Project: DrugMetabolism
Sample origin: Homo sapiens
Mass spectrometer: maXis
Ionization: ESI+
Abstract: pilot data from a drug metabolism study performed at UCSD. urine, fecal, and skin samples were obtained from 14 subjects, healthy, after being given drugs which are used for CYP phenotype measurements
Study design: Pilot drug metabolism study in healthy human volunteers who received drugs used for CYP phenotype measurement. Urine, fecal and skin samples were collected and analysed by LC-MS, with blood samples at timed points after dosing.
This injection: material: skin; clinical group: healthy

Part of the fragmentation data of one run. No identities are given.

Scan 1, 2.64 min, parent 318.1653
      peak_mz    norm. int.
      107.081             4
      109.061             4
      149.057            19
      150.062             8
      151.038             6
      157.060             4
      159.094             5
      167.066             5
      177.053            11
      187.078             5
      198.081             5
      200.080             7
      200.152             4
      221.105             4
      223.067             7
      247.094             5
      257.044             4
      259.136             5
      263.057             5
      271.198             4
      271.228             7
      272.212             4
      273.142             5
      281.147             4
      301.134             4
      314.106             4
      316.156             8
      318.166           100

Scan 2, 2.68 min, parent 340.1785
      peak_mz    norm. int.
      105.030             2
      109.098             2
      120.078             2
      123.077             2
      163.073             4
      165.089             2
      181.046            10
      189.043             3
      195.122             2
      229.992             2
      235.148             2
      237.026             2
      240.079             2
      240.113             2
      259.085             3
      263.119             2
      272.103             2
      277.135             2
      281.065             2
      289.186             2
      297.100             4
      315.097             2
      315.154             2
      321.201             2
      327.777             4
      338.109            34
      338.193             2
      340.179           100

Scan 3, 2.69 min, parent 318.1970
      peak_mz    norm. int.
       80.049            16
       89.054            36
      102.064            22
      124.078            21
      133.080            27
      149.057            43
      150.060            41
      151.064            14
      167.071            32
      177.110            30
      181.047             9
      199.123            10
      221.113             9
      231.076            13
      240.081            87
      245.035            11
      252.080            28
      267.089            26
      270.210            14
      271.206            17
      280.078             9
      288.036             9
      288.094            37
      297.097           100
      301.148             9
      315.109            26
      316.174            10
      316.213            18

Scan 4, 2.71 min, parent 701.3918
      peak_mz    norm. int.
      701.225             1
      701.393           100

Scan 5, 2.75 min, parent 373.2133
      peak_mz    norm. int.
       89.004            12
       89.034            14
       89.056            96
      109.096            12
      133.084            93
      137.090            46
      144.077           100
      145.071            12
      149.056            18
      150.057            10
      166.086            41
      166.146            10
      177.109            49
      188.105            21
      191.140            34
      192.145            26
      195.116            11
      202.106            13
      206.110            12
      209.154            39
      210.115            12
      222.025            17
      233.127            12
      305.144            10
      343.155            10
      355.238            17
      371.123            12
      373.209            21

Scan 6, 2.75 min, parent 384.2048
      peak_mz    norm. int.
      133.051             1
      133.079             1
      134.086             1
      135.088             1
      144.075             1
      153.065             1
      162.055             1
      166.089             1
      197.122             2
      207.090             1
      223.125             2
      233.076             1
      234.064             1
      242.248             1
      244.126             1
      266.072             1
      281.127             1
      285.069             1
      299.128             1
      319.088             1
      327.151             1
      361.038             1
      376.180             1
      379.765             1
      381.697             2
      382.202             2
      382.675             1
      384.204           100

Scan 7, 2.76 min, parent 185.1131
      peak_mz    norm. int.
       85.061             7
      127.037             9
      129.052             8
      135.062            10
      142.997             7
      143.932             5
      154.069             5
      160.967            11
      161.080             7
      162.962             6
      163.114             8
      163.941             6
      169.086             5
      185.115           100

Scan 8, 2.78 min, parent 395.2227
      peak_mz    norm. int.
       89.055           100
       97.066             7
      117.056             9
      122.058            19
      133.083            62
      142.088            13
      144.075            34
      166.089            50
      177.109            28
      188.102            47
      189.105             7
      199.122            12
      210.113            13
      211.091            34
      211.121            12
      221.138            25
      223.090             8
      232.128            10
      243.054             7
      254.145            17
      263.080            26
      279.115            10
      300.163             8
      362.129            11
      381.078             9
      393.155            19
      393.186            37
      393.220            18

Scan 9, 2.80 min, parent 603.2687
      peak_mz    norm. int.
      227.058             5
      245.069            12
      263.078            13
      415.164           100
      416.169            18
      433.175             4

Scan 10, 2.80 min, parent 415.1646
      peak_mz    norm. int.
       89.055            45
      133.083            54
      142.085             5
      144.075            25
      149.060             3
      155.097             4
      166.088            22
      177.112            22
      178.115             3
      188.103            15
      201.119             3
      209.062             3
      210.115            10
      221.131            12
      225.112             4
      227.058            18
      232.133            10
      239.151             4
      245.069            56
      254.140             5
      263.080            62
      283.179             4
      287.147             4
      295.165             5
      321.144             3
      413.176             4
      413.211            17
      415.163           100

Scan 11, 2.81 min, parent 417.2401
      peak_mz    norm. int.
       87.038             7
       89.054            99
      133.084            77
      134.085             8
      144.075            82
      166.088           100
      167.108             6
      175.094            12
      177.111            48
      188.101            60
      189.106             9
      210.116            32
      221.137            35
      227.058            11
      232.130            22
      239.145             9
      243.154             6
      245.069            19
      246.070            11
      254.139            12
      263.080            36
      264.083             8
      265.167             7
      268.087             8
      283.171             7
      406.253             7
      415.166            61
      417.246            26

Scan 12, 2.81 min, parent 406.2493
      peak_mz    norm. int.
       80.049            18
       87.040             9
       89.055            92
      102.063            21
      124.078            26
      133.082           100
      146.092            15
      155.098            16
      164.102             5
      177.111            46
      178.079             4
      181.047             5
      199.127            15
      211.093             4
      221.141            12
      243.143             5
      263.081             5
      327.196             5
      360.163             5

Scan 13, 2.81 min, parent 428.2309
      peak_mz    norm. int.
      133.082             1
      144.073             2
      151.034             1
      166.085             1
      177.112             2
      188.105             2
      200.123             1
      232.069             1
      232.129             1
      239.090             1
      241.111             1
      243.035             1
      259.048             1
      261.135             1
      268.091             1
      275.167             1
      324.107             1
      344.690             1
      355.123             1
      357.147             1
      389.124             1
      413.715             1
      417.228             2
      421.504             1
      425.218             1
      425.721             6
      426.216             1
      428.230           100

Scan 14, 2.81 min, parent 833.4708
      peak_mz    norm. int.
      147.116             1
      151.074             1
      181.029             2
      181.052             2
      199.114             1
      211.092             2
      251.146             1
      281.192             1
      298.160             1
      307.200             1
      313.096             1
      335.402             1
      343.108             2
      379.890             1
      517.498             1
      542.606             1
      556.179             1
      593.346             1
      626.888             1
      644.002             2
      706.907             1
      710.527             1
      760.438             1
      775.950             1
      812.515             1
      829.520             2
      831.232            14
      833.469           100

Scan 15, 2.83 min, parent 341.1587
      peak_mz    norm. int.
      105.026             6
      143.089             4
      163.072            23
      167.070             7
      169.047           100
      170.055            79
      171.061            10
      181.048             5
      245.115             4
      263.130             6
      291.124            12
      299.059             4
      339.214            11
      341.157            26

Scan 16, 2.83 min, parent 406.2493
      peak_mz    norm. int.
       80.053            10
       89.055           100
       95.076            10
      102.063            23
      124.075             9
      131.070            10
      133.081            55
      146.091            38
      149.058            10
      155.094            11
      159.084            11
      177.109            23
      203.069             8
      219.122             8
      221.139            21
      233.185             9
      250.125             9
      269.142            10
      313.137            10
      325.151             9
      342.105             8
      348.207            10
      361.186             8
      378.130             9
      387.160            10
      391.212            10
      403.711             8
      404.221            10

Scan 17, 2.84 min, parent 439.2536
      peak_mz    norm. int.
       89.055            92
       90.058             6
      122.057             7
      124.080             9
      133.083           100
      134.086             8
      144.074            88
      155.100            11
      164.107             7
      166.088            99
      175.093            10
      177.110            54
      178.115             6
      188.101            94
      210.116            38
      219.120            10
      221.139            21
      232.130            19
      254.141            21
      265.161            13
      276.155             8
      283.174             7
      347.167             7
      417.742             7
      436.780             7
      437.207            12
      437.249            21
      439.255            27

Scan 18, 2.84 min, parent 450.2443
      peak_mz    norm. int.
       89.055             3
      133.083             2
      144.073             1
      166.084             2
      177.109             3
      207.052             1
      210.114             1
      232.133             1
      240.116             1
      249.131             1
      251.077             1
      254.140             1
      262.160             1
      265.159             1
      267.125             1
      277.111             1
      283.176             1
      395.239             1
      412.949             1
      425.716             1
      435.214             1
      439.255             2
      439.757             1
      440.254             1
      447.239             2
      447.737             4
      448.237             3
      450.244           100

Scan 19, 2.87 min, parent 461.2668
      peak_mz    norm. int.
       89.055            98
       90.057             9
      107.067            10
      124.075             6
      130.081             7
      133.083           100
      134.085             8
      144.075            75
      153.080             8
      155.094             7
      166.088            87
      167.093             6
      175.094             5
      175.114             5
      177.111            57
      188.103            60
      199.123             6
      210.116            46
      221.138            17
      232.129            23
      233.078             7
      243.156             6
      254.144            15
      265.169             9
      276.152            11
      283.174             9
      458.223             6
      461.268            11

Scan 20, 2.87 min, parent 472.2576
      peak_mz    norm. int.
       89.053             2
      124.076             1
      133.081             3
      144.079             1
      159.073             1
      166.085             2
      177.113             1
      188.101             3
      193.089             1
      210.117             2
      221.138             1
      232.129             1
      261.114             2
      265.139             3
      289.113             1
      297.144             1
      379.146             1
      384.232             1
      409.149             1
      415.139             1
      448.243             1
      456.189             1
      457.193             1
      461.271             2
      469.246             6
      469.751             6
      470.251             2
      472.258           100

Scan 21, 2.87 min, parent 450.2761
      peak_mz    norm. int.
       80.049            12
       87.040             7
       89.055            94
       91.073             6
      102.061            29
      117.089            11
      124.077            37
      131.069             9
      133.082           100
      134.086            15
      144.075             8
      146.091            10
      155.096            62
      164.079             7
      164.103            10
      168.107             9
      177.111            54
      199.124            28
      219.123            14
      221.138            23
      222.140             8
      223.130             7
      230.080             9
      265.075             9
      265.142            14
      425.705             8
      447.192            11
      448.255            11

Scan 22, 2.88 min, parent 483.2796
      peak_mz    norm. int.
       87.040             5
       89.055            74
       90.058             6
      131.066            10
      133.083           100
      134.083             5
      144.074            58
      146.094             5
      155.095             6
      166.088            82
      175.095             9
      177.112            37
      178.112             7
      188.102            72
      189.103             6
      199.126             8
      210.116            38
      221.137            16
      232.130            40
      239.147             5
      254.141            14
      265.163            11
      276.155            11
      309.187             5
      415.257             5
      480.258            11
      481.241            15
      483.274            22

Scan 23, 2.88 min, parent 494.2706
      peak_mz    norm. int.
       89.055             3
      133.082             3
      144.076             1
      151.035             3
      166.088             2
      169.051             1
      177.110             2
      185.078             1
      188.100             2
      210.113             1
      254.139             1
      276.154             1
      283.149             1
      313.090             1
      335.166             1
      337.107             1
      483.275             1
      483.780             1
      491.260             9
      491.762             6
      492.259             2
      492.762             1
      494.271           100

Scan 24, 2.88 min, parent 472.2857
      peak_mz    norm. int.
       80.050            18
       87.038             8
       89.055            63
      102.063            20
      124.078            17
      133.083           100
      134.088             5
      144.076             7
      146.090            15
      155.095            31
      164.099             7
      175.093             8
      177.111            61
      178.116             5
      199.126            16
      221.136            30
      233.075             4
      243.154             7
      263.129             7
      469.244            10
      469.272             7
      469.748             8
      470.248             5

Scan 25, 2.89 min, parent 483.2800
      peak_mz    norm. int.
       89.055           100
      107.068             5
      124.079            10
      133.082            49
      134.084             5
      144.075            56
      155.099             7
      166.089            64
      177.110            40
      188.101            62
      197.114             5
      199.094             5
      210.116            25
      221.136            10
      232.129            21
      243.148             4
      254.144             8
      265.164             9
      283.174             6
      287.176             5
      309.192             9
      315.164             4
      445.270             4
      472.298             6
      480.249            13
      481.245             9
      481.281            17
      483.282            14

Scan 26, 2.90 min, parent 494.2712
      peak_mz    norm. int.
       89.055             3
      122.066             1
      133.085             5
      151.037             3
      175.094             1
      177.112             1
      185.072             1
      188.103             4
      210.115             1
      233.081             1
      234.109             1
      235.090             1
      254.144             1
      283.148             2
      309.107             1
      315.040             1
      337.080             1
      338.107             1
      415.214             1
      439.196             1
      447.230             1
      483.278             2
      483.789             1
      491.123             1
      491.267             6
      491.764             7
      492.269             3
      494.270           100

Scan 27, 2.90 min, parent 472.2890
      peak_mz    norm. int.
       89.056           100
       90.061            11
       91.069             8
      102.063            13
      107.065             8
      117.088             8
      124.077            21
      131.067            15
      133.083            81
      134.089             7
      146.090            11
      155.097            17
      164.101             6
      166.086             9
      168.107            17
      177.113            39
      199.125            23
      221.137            14
      233.080             9
      240.124             7
      261.111             7
      263.125             7
      265.141            11
      365.131             7
      424.181             7
      456.266             6
      469.247             7
      469.278            12

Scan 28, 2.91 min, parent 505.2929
      peak_mz    norm. int.
       87.038             6
       89.055            70
      117.087             7
      133.083           100
      134.087             9
      144.073            64
      155.091             5
      166.088            63
      167.092             5
      177.110            46
      178.115            11
      188.101            78
      199.121             8
      210.114            47
      221.137            19
      232.128            25
      233.077            10
      233.130             6
      239.153             5
      243.154             5
      254.144             8
      265.164             9
      276.155            11
      283.170             7
      461.268             5
      502.264             8
      502.758             5
      505.286            21

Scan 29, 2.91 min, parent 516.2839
      peak_mz    norm. int.
       89.054             3
      133.083             3
      134.086             1
      135.111             1
      144.073             1
      145.045             1
      166.087             1
      177.110             1
      188.101             1
      191.143             2
      193.156             1
      209.152             1
      210.115             2
      211.168             5
      212.174             1
      232.127             2
      233.073             1
      254.143             1
      261.113             1
      307.099             1
      307.151             2
      309.169             1
      505.295             3
      505.793             1
      513.277             7
      513.775             4
      514.276             4
      516.284           100

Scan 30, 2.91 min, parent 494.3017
      peak_mz    norm. int.
       87.040             9
       89.055            70
      102.064            24
      124.078            24
      133.083           100
      134.087             7
      144.073             5
      146.094             7
      155.098            18
      164.103             5
      168.102             9
      177.111            61
      197.010             4
      199.125            25
      221.138            19
      233.078            17
      265.162             5
      267.053            10
      281.132             6
      283.151            22
      285.041             4
      303.031            16
      305.027             7
      353.222             4
      459.129             9
      491.279             4
      491.785             5

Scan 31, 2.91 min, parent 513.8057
      peak_mz    norm. int.
       89.055            68
      133.085           100
      144.072            61
      145.049            20
      166.091            73
      175.095            20
      177.111            86
      188.101            59
      191.142            58
      193.151            34
      199.098            20
      210.116            32
      211.165            56
      232.130            21
      233.072            58
      254.138            36
      283.023            48
      284.136            27
      285.068            22
      300.995            28
      301.997            29
      302.994            22
      303.120            34
      307.150            35
      502.813            30
      505.300            17
      505.801            25
      512.256            44

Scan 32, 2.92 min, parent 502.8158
      peak_mz    norm. int.
       89.054            38
      124.081            10
      131.070             8
      133.083            39
      144.077            22
      166.087            17
      177.110            30
      188.102            18
      199.122             7
      210.113            12
      221.136            10
      232.127             7
      233.076            20
      243.146            10
      265.165             7
      267.050            21
      285.064            21
      291.124            20
      292.125             7
      293.137            16
      294.136             7
      295.048           100
      296.052             9
      313.059            87
      314.063             8
      459.129            11
      494.306             7
      501.260            13

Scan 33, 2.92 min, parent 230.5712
      peak_mz    norm. int.
      105.029           100
      106.032            15
      145.015             7
      149.057            29
      150.060            11
      160.991            13
      163.025            19
      179.000            22
      181.037             9
      197.011            34
      207.052            13
      215.021            41
      216.024             5
      225.065            14

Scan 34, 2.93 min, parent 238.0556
      peak_mz    norm. int.
      105.030           100
      149.058            65
      150.061            17
      163.074            21
      182.975            10
      194.973            13
      195.006             5
      196.955            10
      200.979            13
      210.986             5
      212.985            19
      213.987             4
      220.987             4
      221.991             6
      234.081             7

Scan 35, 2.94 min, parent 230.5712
      peak_mz    norm. int.
      105.030           100
      106.033             6
      145.014             8
      149.057            17
      150.061            11
      160.990            16
      163.026            15
      179.000            36
      181.037            17
      197.011            41
      198.015             5
      207.054            30
      215.022            43
      216.028             4
      225.063            16

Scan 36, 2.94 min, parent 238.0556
      peak_mz    norm. int.
       81.029             7
       89.053             6
       95.047             6
      104.993             6
      105.030           100
      105.094             6
      115.945             6
      136.964             6
      149.058            84
      150.033             5
      150.060            12
      163.073            34
      164.075             8
      179.098            11
      182.970             9
      191.126             8
      194.971             8
      195.011             5
      196.952            10
      197.099             7
      200.992            13
      220.993             8
      221.118            18
      221.959             6
      222.962             5
      226.989            10
      230.114             5
      238.054             6

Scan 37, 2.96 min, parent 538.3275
      peak_mz    norm. int.
       80.051             7
       87.040            10
       89.055            79
       90.058             8
      102.062             9
      117.087             7
      124.076            24
      133.083           100
      134.085             7
      149.055             9
      155.098            45
      164.101            14
      166.089             9
      168.104             9
      173.076             6
      175.088             9
      177.110            77
      188.103             8
      199.122            34
      221.136            36
      230.070            28
      233.079             9
      243.150            17
      285.062             7
      327.148             7
      535.293            13
      535.801             9
      536.288             8

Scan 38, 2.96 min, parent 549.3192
      peak_mz    norm. int.
       89.056             6
      133.083            15
      144.075             8
      166.090            10
      177.111             7
      188.103            12
      233.078            14
      254.145             5
      337.105           100
      337.166             5
      338.108            17

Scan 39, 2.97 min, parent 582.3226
      peak_mz    norm. int.
       87.041             1
       89.054             1
      133.083             2
      144.075             3
      166.086             3
      177.111             1
      188.101             1
      210.116             1
      221.135             1
      232.131             1
      254.143             2
      267.158             1
      276.156             1
      351.179             1
      421.159             1
      567.667             1
      571.332             4
      571.840             2
      579.316             6
      579.811             3
      579.843             3
      580.323             3
      580.798             1
      582.324           100

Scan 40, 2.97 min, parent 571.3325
      peak_mz    norm. int.
       87.041             8
       89.055           100
      115.075            10
      124.078             7
      133.083            93
      134.083            10
      144.075            74
      155.097             7
      166.088            74
      175.093            14
      177.110            58
      188.101            65
      199.120            15
      210.115            47
      219.127             8
      221.136            31
      232.128            29
      243.118             7
      254.139            32
      265.165             9
      276.156            30
      283.174            10
      365.140            47
      567.302             7
      568.299            10
      568.792             7
      569.312            16
      571.331            30

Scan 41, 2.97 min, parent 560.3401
      peak_mz    norm. int.
       80.049             9
       87.038             7
       89.055            98
      102.063            19
      113.055             9
      117.089             7
      124.078            32
      131.066             8
      133.084           100
      146.091            20
      155.096            40
      177.110            79
      178.122             8
      199.124            32
      210.118            12
      221.137            47
      235.096            10
      239.153             8
      243.151            24
      265.166            22
      337.105            24
      349.201             7
      351.179            19
      352.182             7
      549.314            10
      549.817             9
      557.305            10
      558.330            12

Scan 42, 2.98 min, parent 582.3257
      peak_mz    norm. int.
       87.039             2
       89.055            17
      124.079             3
      131.071             1
      133.058             1
      133.083            21
      146.090             1
      155.097             6
      166.089             3
      177.111            14
      178.110             2
      188.103             2
      199.124             8
      219.123             1
      221.135             6
      243.150             3
      265.167             1
      311.150             1
      337.104             4
      351.177             1
      371.224             2
      571.329             4
      571.824             1
      572.333             2
      579.315             8
      579.816             4
      580.350             4
      582.322           100

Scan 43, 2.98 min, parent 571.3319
      peak_mz    norm. int.
       89.055            86
      133.083           100
      144.075            61
      166.088            47
      177.110            69
      178.113            11
      181.049            19
      184.069            27
      188.102            67
      210.111            33
      221.138            32
      232.127            62
      233.073            11
      254.144            18
      261.114            21
      265.167            19
      276.150            13
      309.191            12
      337.102            16
      351.209            11
      365.138            72
      532.311            11
      560.351            15
      567.799            12
      568.297            12
      569.278            11
      569.329            13
      571.326            25

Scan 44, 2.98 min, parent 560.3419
      peak_mz    norm. int.
       80.050            12
       89.055            28
      124.077            15
      133.082           100
      134.083             5
      146.091            13
      155.098            20
      168.106             6
      175.094             6
      177.112            47
      199.126            13
      221.141            11
      225.071             6
      235.084             6
      243.148             5
      247.056            12
      265.172             9
      335.169             5
      337.104            42
      349.095             6
      349.163             6
      351.178            16
      351.211             8
      353.218             6
      365.149             5
      525.183             6
      557.302             6
      558.334             6

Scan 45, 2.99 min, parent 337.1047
      peak_mz    norm. int.
      179.072             2
      335.184            32
      337.105           100

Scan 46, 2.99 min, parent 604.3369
      peak_mz    norm. int.
       80.049             1
       89.055             6
      133.083             8
      146.092             1
      155.097             1
      166.085             2
      167.107             1
      177.107             4
      188.104             2
      199.127             1
      221.135             2
      232.131             2
      239.152             1
      254.144             1
      263.130             1
      265.162             1
      337.104             2
      351.184             1
      365.141             3
      421.156             1
      495.303             1
      549.292             1
      593.345             3
      593.846             3
      601.327             7
      601.850             6
      602.357             5
      604.336           100

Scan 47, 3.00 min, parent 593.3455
      peak_mz    norm. int.
       87.039            10
       89.056            66
      133.085           100
      144.075            43
      155.097            13
      166.087            13
      175.093            13
      177.112            46
      188.103            50
      199.126            17
      210.115            55
      219.128            11
      221.137            17
      232.124            20
      243.153            13
      254.140            32
      276.152            26
      277.105            10
      281.181            12
      337.107            16
      351.176            23
      353.217            11
      435.210            13
      507.264            10
      589.816            20
      590.313            13
      591.287            20
      593.347            32

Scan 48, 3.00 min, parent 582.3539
      peak_mz    norm. int.
       80.051             6
       89.055            60
       90.059            11
      111.071             7
      117.085            10
      124.074            12
      131.064             6
      133.083           100
      134.090             6
      155.096            27
      175.074             7
      177.111            62
      199.120            12
      221.139            40
      243.151             9
      265.166            16
      267.154            16
      283.176             6
      323.187             6
      329.099             6
      337.107            18
      338.102             6
      387.135             6
      421.168             7
      439.257             7
      579.326            13
      579.845             8
      580.333            11

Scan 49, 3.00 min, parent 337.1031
      peak_mz    norm. int.
      189.113             1
      265.145             1
      335.182            24
      337.104           100

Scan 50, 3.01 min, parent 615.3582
      peak_mz    norm. int.
       89.056            71
      131.067            17
      133.084            93
      144.076            68
      166.088            63
      177.111           100
      188.102            50
      209.080            11
      210.116            47
      221.136            38
      232.124            26
      243.122            12
      243.153            18
      254.143            20
      265.167            12
      276.154            24
      277.107            41
      298.171            25
      305.135            21
      309.188            30
      320.181            15
      353.226            13
      364.213            14
      371.222            13
      612.330            19
      612.831            21
      613.332            24
      615.359            18

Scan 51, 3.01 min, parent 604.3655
      peak_mz    norm. int.
       89.055            85
      102.063            29
      117.090            15
      124.080             9
      131.068             9
      133.082           100
      134.088            17
      144.078            11
      146.088            11
      155.098            31
      175.092            11
      177.110            90
      199.125            36
      212.132            13
      221.137            55
      243.151            29
      261.111            12
      265.162            36
      277.108            29
      289.138            16
      319.150             9
      337.106            24
      354.216            10
      365.140            23
      366.139            15
      478.679             8
      601.851            12
      602.325             9
